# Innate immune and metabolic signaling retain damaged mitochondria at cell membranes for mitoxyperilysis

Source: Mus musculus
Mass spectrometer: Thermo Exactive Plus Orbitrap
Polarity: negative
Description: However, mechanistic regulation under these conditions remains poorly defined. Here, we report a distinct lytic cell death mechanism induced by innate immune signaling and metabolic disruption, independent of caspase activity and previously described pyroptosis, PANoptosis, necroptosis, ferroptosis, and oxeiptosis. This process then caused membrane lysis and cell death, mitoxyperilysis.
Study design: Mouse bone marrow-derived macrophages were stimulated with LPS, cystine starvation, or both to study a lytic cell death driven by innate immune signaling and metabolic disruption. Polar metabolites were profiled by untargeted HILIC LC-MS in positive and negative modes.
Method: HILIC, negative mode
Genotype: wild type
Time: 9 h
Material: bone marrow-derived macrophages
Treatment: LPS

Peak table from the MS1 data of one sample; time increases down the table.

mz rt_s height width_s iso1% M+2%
181.051 587 2.7e5 39 8 -
373.099 587 2.3e5 12 19 -
166.018 587 2.1e5 29 - -
360.160 587 1.6e5 14 - -
396.136 587 1.6e5 12 - -
270.798 587 1.5e5 34 - -
428.159 587 1.3e5 12 - -
204.066 587 1.2e5 26 - -
78.919 587 1.0e5 10 - -
154.881 587 9.1e4 46 - -
785.521 587 9.0e4 31 - -
179.035 587 7.9e4 19 - -
130.013 587 7.5e4 22 - -
101.007 587 6.5e4 26 - -
141.997 587 5.8e4 19 - -
212.839 587 5.6e4 29 - -
136.991 587 5.0e4 48 - -
699.499 587 4.9e4 17 - -
873.518 587 4.3e4 14 - -
398.133 587 4.0e4 10 - -
844.492 587 3.8e4 26 - -
483.272 589 7.5e5 12 34 -
758.502 589 4.4e5 39 53 -
430.121 589 2.0e5 12 - -
394.144 589 1.9e5 12 - -
813.551 589 1.4e5 67 29 -
748.533 589 1.1e5 10 - -
432.118 589 8.4e4 12 - -
138.020 589 7.9e4 29 - -
750.548 589 7.1e4 12 - -
818.475 589 7.0e4 29 50 -
747.503 589 7.0e4 19 - -
747.519 589 6.0e4 14 - -
93.035 589 5.9e4 36 - -
290.105 589 5.1e4 22 - -
184.098 589 5.0e4 17 - -
99.045 589 4.6e4 26 - -
730.469 589 4.4e4 22 - -
875.533 589 4.3e4 14 - -
163.040 589 4.2e4 36 - -
